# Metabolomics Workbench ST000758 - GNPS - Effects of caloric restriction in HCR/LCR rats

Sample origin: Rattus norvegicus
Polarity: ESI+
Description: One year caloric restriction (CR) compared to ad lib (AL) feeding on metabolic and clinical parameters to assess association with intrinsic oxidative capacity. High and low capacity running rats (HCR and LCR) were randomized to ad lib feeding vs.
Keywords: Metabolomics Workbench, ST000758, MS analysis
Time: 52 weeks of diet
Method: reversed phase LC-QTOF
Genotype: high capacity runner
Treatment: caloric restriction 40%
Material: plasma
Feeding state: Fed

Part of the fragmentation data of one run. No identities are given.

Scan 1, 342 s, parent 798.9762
strong (>30%): 391.2845
medium (5-30%): 780.5848 780.5401 605.4694 392.2931 279.1623 184.0723 167.0358 149.0227
weak (<5%): 781.5992 781.5806 408.3158 370.3599 369.3461 352.3568 261.1529 113.1332

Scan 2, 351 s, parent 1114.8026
strong (>30%): 725.5561 723.0455 722.5561 703.5759
medium (5-30%): 1111.2451 1085.3102 1084.8531 830.5721 774.5532 763.5369 756.5705 726.5612 725.6034 724.0350 723.5737 704.5690 666.4922 184.0737

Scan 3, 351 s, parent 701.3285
strong (>30%): 184.0737
medium (5-30%): 684.5156 384.3374 383.3324

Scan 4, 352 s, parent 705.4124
strong (>30%): 185.0769 184.0742
medium (5-30%): 186.0784
weak (<5%): 703.3187 687.5722 125.0003

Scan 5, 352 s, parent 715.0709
strong (>30%): 715.0634 704.5780 703.5694 666.4820 184.0735
medium (5-30%): 667.4896 543.4962 542.4902 520.5093
weak (<5%): 712.7648 685.5214 521.5280 521.4994 520.4946 503.4952 502.4890 280.2645 185.0767

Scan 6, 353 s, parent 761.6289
strong (>30%): 703.5743
medium (5-30%): 761.6240 184.0733

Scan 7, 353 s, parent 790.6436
strong (>30%): 703.5742 184.0732
medium (5-30%): 783.5773 782.5662 781.5723 780.5520 756.5466 731.4591 370.3530 369.3531 185.0755
weak (<5%): 781.5401 772.6276 757.5685 719.5574 607.4747 585.4833 186.0779

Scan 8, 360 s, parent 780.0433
strong (>30%): 184.0735
medium (5-30%): 780.0373 726.5525 596.4944 383.3348 375.2307 369.3483
weak (<5%): 744.6141 744.5718 720.4581 596.4763 411.3568 410.2211 409.2141 371.3667 370.3838 370.3570 59.0616

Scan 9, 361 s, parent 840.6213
strong (>30%): 822.6009 782.5658 184.0735
weak (<5%): 808.5808 369.3493

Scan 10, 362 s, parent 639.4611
strong (>30%): 639.4586 622.3157
medium (5-30%): 566.2544 510.1865 509.1897
weak (<5%): 621.4893 579.3963 454.1298 370.3589 369.3513 335.1887 335.1769 279.1192 272.2116 271.1131 224.0572 223.0480 211.0596

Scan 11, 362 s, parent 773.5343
strong (>30%): 773.5331
medium (5-30%): 720.5674 370.3579 369.3521
weak (<5%): 738.5705 702.5466 615.4351 601.4203 579.4006 577.3878 563.4083 557.4320 405.1881 389.1846 351.2151 333.2084 185.0757 184.0732

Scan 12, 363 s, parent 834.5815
strong (>30%): 834.5877
medium (5-30%): 689.4960 184.0732
weak (<5%): 799.6136 788.5807 775.5173 743.4490 734.4938 733.5660 721.4899 690.5166 688.4891 687.3682 634.4430 578.3787 565.3793 369.3517 185.0754

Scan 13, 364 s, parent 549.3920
strong (>30%): 549.3923
medium (5-30%): 532.4177 489.2523 370.3596 181.0465
weak (<5%): 532.2833 507.2746 507.2613 489.3193 452.3654 383.3362 380.3215 379.3398 372.3762 371.3583 335.1261 335.1141 163.0355

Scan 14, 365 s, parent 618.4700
strong (>30%): 600.5093 369.3528
medium (5-30%): 601.4622 600.4451 583.4309 577.4156 523.4077 397.3810 385.3414 384.3702 384.3371 383.3333 383.3112 336.2656 249.0721 243.2165 161.1309
weak (<5%): 370.3473

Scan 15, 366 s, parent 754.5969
strong (>30%): 695.4630 367.3359
medium (5-30%): 737.5698 719.5602 701.5486 571.4702 565.5256 549.4884 385.3430 383.3308 370.3580 369.3522
weak (<5%): 736.5816 683.5378 384.3370 371.3606 368.3401 146.9801

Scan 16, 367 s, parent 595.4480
strong (>30%): 577.4460 553.4448 370.3486 369.3586 369.3398 227.0874
medium (5-30%): 578.4537 577.5053 559.5125 535.4107 535.2801 414.9512 256.9618 243.2058 227.1400 227.0528 209.0424 147.1180

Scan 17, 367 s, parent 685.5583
strong (>30%): 385.3377 384.3323 383.3295
medium (5-30%): 668.4647 370.3569 369.3491 317.1134
weak (<5%): 574.1085 550.4854 369.3667 367.3361 355.0724 317.1347 281.0477 223.0600 147.1137 139.1523 137.1351

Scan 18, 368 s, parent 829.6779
strong (>30%): 829.6659 770.4777 646.4859
medium (5-30%): 811.5866 771.5649 769.4701 645.4846 624.5074 184.0725
weak (<5%): 146.9806

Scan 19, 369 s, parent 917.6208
strong (>30%): 799.5155 219.1734
medium (5-30%): 846.6882 770.4633 757.5582 743.4450 742.4489 687.3867 646.4899 632.3385 581.3524 564.3389 362.1672 307.1194 217.1586
weak (<5%): 864.6599 648.3219 363.1835

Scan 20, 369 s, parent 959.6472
strong (>30%): 959.6434
medium (5-30%): 906.6835 888.6820 799.5092 580.3329 564.3453 525.2711 362.1692 346.1806 219.1771
weak (<5%): 924.6954 870.6808 798.4934 743.4677 687.3870 564.3270 552.3529 369.3531

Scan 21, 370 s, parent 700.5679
strong (>30%): 683.4764 682.5640
medium (5-30%): 700.5637 520.5093 264.2683 120.0888 119.0856
weak (<5%): 682.4774 665.5151 665.4737 563.3752 549.4077 538.5200 502.4985 384.3315 339.2886

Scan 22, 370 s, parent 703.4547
strong (>30%): 703.4556 184.0736
weak (<5%): 685.5665 685.5461 668.5291 385.3401 369.3492

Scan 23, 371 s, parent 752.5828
strong (>30%): 752.5777 383.3298 369.3526 367.3371
medium (5-30%): 735.5566 734.5598 717.5418 699.5346 681.5298 573.4843 349.1992 331.1927
weak (<5%): 735.5128 717.5834 385.3384 384.3377 313.1864 184.0742

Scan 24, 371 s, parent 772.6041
strong (>30%): 369.3505
medium (5-30%): 739.5656 737.5681 719.5651 382.3477 351.2166 333.2052 184.0722
weak (<5%): 755.5681 740.5789 701.5552 619.4623 371.3592 370.3539 367.3369 315.1946 185.0773 175.1504

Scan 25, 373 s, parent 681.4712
strong (>30%): 681.4697
medium (5-30%): 664.4629 621.4655 119.0862
weak (<5%): 664.4413 621.3124 530.7592 369.3474 328.2108 117.0713

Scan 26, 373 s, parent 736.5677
strong (>30%): 736.5697
medium (5-30%): 719.5616 683.5438 383.3298 369.3511 367.3332 184.0728
weak (<5%): 707.0297 701.5458 589.4772 551.4147 534.5317 516.5170 385.3362 384.3317 370.3539 351.2157 333.2038

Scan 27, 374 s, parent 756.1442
strong (>30%): 184.0735
medium (5-30%): 735.5757 685.5503 370.3613 369.3495 368.3427 367.3416
weak (<5%): 736.5977 732.5717 718.5836 697.4674 696.4819 368.3260 334.2058 185.0797 161.1361 125.0015

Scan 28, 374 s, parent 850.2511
strong (>30%): 850.2511 355.0707
medium (5-30%): 815.2145 503.1073 445.1221 429.0884 371.1023 341.0217 281.0521
weak (<5%): 577.1199 519.1423 389.1185 359.0309 297.0835 267.0006 223.0638 221.0825 184.0728

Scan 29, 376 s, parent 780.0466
strong (>30%): 760.5746 759.5723 758.5686 184.0734
medium (5-30%): 185.0762
weak (<5%): 780.0479 721.4787 597.4863

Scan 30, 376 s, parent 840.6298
strong (>30%): 782.5695
medium (5-30%): 822.6326 184.0734
weak (<5%): 808.5818

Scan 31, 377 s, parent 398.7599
strong (>30%): 319.1946
medium (5-30%): 398.7637 337.2057 295.1943
weak (<5%): 318.1629 313.2021 163.0183 162.9482 125.0033 86.0969

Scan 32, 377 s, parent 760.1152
strong (>30%): 185.0759 184.0729
medium (5-30%): 186.0775 124.9999
weak (<5%): 758.1269 757.1298 86.0976

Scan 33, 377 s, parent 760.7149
strong (>30%): 186.0777 185.0760 184.0730
medium (5-30%): 758.1340 124.9999
weak (<5%): 498.3451 497.3421 86.0976

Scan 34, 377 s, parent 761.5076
strong (>30%): 186.0774 185.0762 184.0732
medium (5-30%): 759.1331
weak (<5%): 758.5724 187.0800 124.9991

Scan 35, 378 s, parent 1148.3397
strong (>30%): 1148.3348 780.5490 758.5644
medium (5-30%): 781.5516 759.5729 721.4766 184.0719
weak (<5%): 783.5809 760.5671 720.5512 597.4885

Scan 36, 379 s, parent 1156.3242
strong (>30%): 1156.3212 760.5736 759.5696 758.5664
medium (5-30%): 761.5754 184.0731
weak (<5%): 777.5383 762.5830

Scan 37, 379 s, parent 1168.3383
strong (>30%): 785.5812 784.5762 760.5708 759.5679 758.5642
medium (5-30%): 786.5847 783.5674 782.5618 761.5762 184.0723
weak (<5%): 809.5886

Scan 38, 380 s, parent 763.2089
strong (>30%): 759.5734 186.0777 185.0771 184.0735
medium (5-30%): 760.5806 758.5637 750.5939 749.5866 748.5894 188.0813 187.0815
weak (<5%): 760.5585 760.1474 758.5966 743.5260 583.5397 579.5115 370.3629

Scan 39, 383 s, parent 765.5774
strong (>30%): 580.5366 579.5325
medium (5-30%): 748.5461

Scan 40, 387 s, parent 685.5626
strong (>30%): 685.5610 370.3566 369.3477
medium (5-30%): 683.3259 668.5569 668.4639 643.4030 429.0977 384.3380 383.3303 367.3314 355.0724 295.1894 287.2776 227.1836 222.9051 59.0632
weak (<5%): 222.8008

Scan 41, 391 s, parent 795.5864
strong (>30%): 795.5905 579.5356
medium (5-30%): 778.5600
weak (<5%): 784.5842

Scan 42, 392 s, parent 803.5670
strong (>30%): 803.5727
medium (5-30%): 785.5898 413.2658 370.3555 369.3525
weak (<5%): 800.9921 794.5555 786.5988 786.5740 784.5735 768.5815 768.5475 754.5702 528.3435 504.3491 502.3226 478.3320 184.0735

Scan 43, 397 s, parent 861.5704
strong (>30%): 799.5208 774.5953 219.1730 184.0727
medium (5-30%): 844.6241 843.6528 808.5895 805.3871 803.6097 798.5093 773.5873 760.5994 760.5727 743.4625 581.3299 564.3417 552.3424 185.0755

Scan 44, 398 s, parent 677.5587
strong (>30%): 677.5493 383.3294
medium (5-30%): 617.1743
weak (<5%): 642.5152 617.4644 384.3214 370.3672 369.3430 323.2781 247.2481

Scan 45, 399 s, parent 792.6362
strong (>30%): 734.5681 184.0733
weak (<5%): 733.5005

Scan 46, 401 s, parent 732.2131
strong (>30%): 184.0733
medium (5-30%): 715.5274 369.3493 185.0771
weak (<5%): 661.5508 383.3318

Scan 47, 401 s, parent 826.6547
strong (>30%): 768.5892
medium (5-30%): 808.5898 766.5909 184.0733
weak (<5%): 369.3503

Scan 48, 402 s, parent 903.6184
strong (>30%): 903.6206 859.5921 843.5776 219.1738
medium (5-30%): 861.5911 842.5730 817.5458 783.5588 743.4485 742.4410 687.3876 631.3251 592.2648 575.2600 561.3095 535.2871 524.2765 468.2169

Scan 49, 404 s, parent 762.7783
strong (>30%): 185.0767 184.0738
medium (5-30%): 760.1386 186.0780
weak (<5%): 125.0002

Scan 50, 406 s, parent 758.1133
strong (>30%): 184.0737
medium (5-30%): 704.5657 370.3560 369.3515
weak (<5%): 756.1309 371.3596 336.2248 335.2229 124.9999

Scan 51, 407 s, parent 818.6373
strong (>30%): 818.6264 760.5839
medium (5-30%): 184.0729

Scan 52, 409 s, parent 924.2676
strong (>30%): 924.2689
medium (5-30%): 889.2350 445.1185 429.0890 371.1022 355.0721
weak (<5%): 921.2798 834.6130 651.1392 577.1207 519.1414 503.1104 359.0260 341.0172 297.0850 281.0517 266.9976 223.0645

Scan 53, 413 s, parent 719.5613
strong (>30%): 719.5684 369.3511
medium (5-30%): 683.5351 351.2167 333.2050 184.0737
weak (<5%): 717.2391 701.5596 701.5380 619.4748 578.5236 383.3255 315.1943 243.2110 235.1695 185.0793 161.1324 147.1166

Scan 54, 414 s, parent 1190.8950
strong (>30%): 810.5948 786.5970
medium (5-30%): 1190.8826 809.5804 808.5770 787.6024 184.0734
weak (<5%): 811.6053 788.6037

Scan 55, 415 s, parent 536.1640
strong (>30%): 536.1651 281.0511
medium (5-30%): 519.1381 503.1066 415.0366 341.0208 326.9669 299.0641 147.0661
weak (<5%): 344.9784 265.0235 248.9883 223.0604 221.0850 207.0329 149.0452

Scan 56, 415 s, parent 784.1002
strong (>30%): 184.0744
medium (5-30%): 784.1104 765.6228 763.5905 762.5854 761.5685 383.3658 370.3626 369.3521 185.0771
weak (<5%): 781.5360 764.6110 763.6205 761.5958 760.5847 749.5269 748.6018 146.9798

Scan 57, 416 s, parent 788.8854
strong (>30%): 185.0771 184.0741
medium (5-30%): 786.0759 186.0787 125.0008
weak (<5%): 86.0986

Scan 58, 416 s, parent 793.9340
strong (>30%): 784.5716 760.5812 610.5462 604.5424 369.3514 184.0740
medium (5-30%): 787.6200 787.5834 786.6085 783.5905 782.5696 776.6118 759.5640 734.5501 652.5630 652.5251 608.5640 370.3523

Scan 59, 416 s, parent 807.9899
strong (>30%): 787.6024 786.5976 184.0740
medium (5-30%): 788.6038
weak (<5%): 749.5076 625.5143 185.0761

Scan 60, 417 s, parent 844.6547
strong (>30%): 786.6002
medium (5-30%): 844.6540 184.0742

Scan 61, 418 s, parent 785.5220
strong (>30%): 370.3539 184.0729
medium (5-30%): 750.5571 732.5613 369.3525 185.0754
weak (<5%): 783.0567 782.5623 767.5613 761.5836 732.5316 384.3743 383.3640 382.1897

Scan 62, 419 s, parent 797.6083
strong (>30%): 786.5992 184.0729
medium (5-30%): 790.6103 789.6093 788.6066 787.6027 749.5101 625.5170
weak (<5%): 608.5673 603.5334 506.3618 502.3297 185.0759

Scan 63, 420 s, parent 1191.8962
strong (>30%): 1191.8887 810.5963 787.6036 786.5988
medium (5-30%): 812.6156 811.6010 809.5840 808.5852 788.6057 184.0732
weak (<5%): 776.6146 775.6057

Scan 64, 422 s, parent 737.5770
strong (>30%): 737.5820 370.3543 369.3513
medium (5-30%): 720.5613 719.5613 702.5518 684.5405 384.3347 383.3295 367.3340 351.2153 334.2092 333.2065 315.1937 147.1164
weak (<5%): 701.5466 371.3582 368.3402

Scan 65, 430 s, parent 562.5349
strong (>30%): 562.5410 527.4464 517.4609
medium (5-30%): 369.3498 201.0914 195.1231
weak (<5%): 545.4480 471.3759 377.3283 363.3136 159.0813 133.0883 89.0614

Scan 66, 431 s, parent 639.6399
strong (>30%): 639.6409 88.1140
medium (5-30%): 622.4175 622.3170 566.3443 534.5237 510.2851
weak (<5%): 566.2410 552.5432 552.5272 516.5259 510.1893 509.1830 398.0773 369.3503 336.1915 264.2778 264.2664

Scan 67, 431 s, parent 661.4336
strong (>30%): 661.4385
medium (5-30%): 605.3820 605.3532 549.3121 493.2574
weak (<5%): 549.3555 437.1830 383.3298 369.3525

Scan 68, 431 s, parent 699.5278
strong (>30%): 699.5267 369.3484 331.1955
medium (5-30%): 681.5102 646.5662 601.5269 383.3321 370.3591 313.1851 313.1681 175.1449 147.1161 135.1194
weak (<5%): 367.3341 217.2011 215.1782 161.1342 151.1153

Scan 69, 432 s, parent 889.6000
strong (>30%): 889.6127 799.5117 219.1743
medium (5-30%): 836.6833 788.6215 788.6093 743.4401 742.4348 686.4054 686.3829 581.3361 580.3411 564.3438 363.1781 362.1701 307.1191 184.0754 163.1139

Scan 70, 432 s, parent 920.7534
strong (>30%): 920.7545 867.7040 860.5719
medium (5-30%): 902.8706 902.7502 885.7330 885.7029 849.6982 785.6289 767.6232 753.5982 743.5755 727.5927 611.4642 573.4819 534.5290 529.3864 467.3718

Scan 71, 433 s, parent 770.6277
strong (>30%): 369.3524
medium (5-30%): 762.5978 703.5656 685.5534 335.2220 184.0727
weak (<5%): 753.5577 721.5735 617.4907 603.4733 525.4312 370.3539 317.2127 299.2008

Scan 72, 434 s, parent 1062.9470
strong (>30%): 552.5358 534.5243
medium (5-30%): 1062.9326 784.5817 763.6194 762.5992 516.5095 264.2666
weak (<5%): 789.6325 788.6069 787.0853 786.6111 785.5803 784.6111 764.5963

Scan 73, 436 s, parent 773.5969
strong (>30%): 762.5995 184.0735
medium (5-30%): 763.6006 725.5010 579.5331 371.3577 370.3535 369.3488 185.0769
weak (<5%): 771.1561 756.5644 706.5831 492.3449 372.3657

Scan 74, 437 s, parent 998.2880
strong (>30%): 998.2864
medium (5-30%): 963.2507 503.1084 445.1196 429.0889 371.1020 355.0701
weak (<5%): 810.6031 725.1583 519.1356 415.0370 341.0190 299.0630 297.0800 281.0521 266.9973 223.0627 221.0845
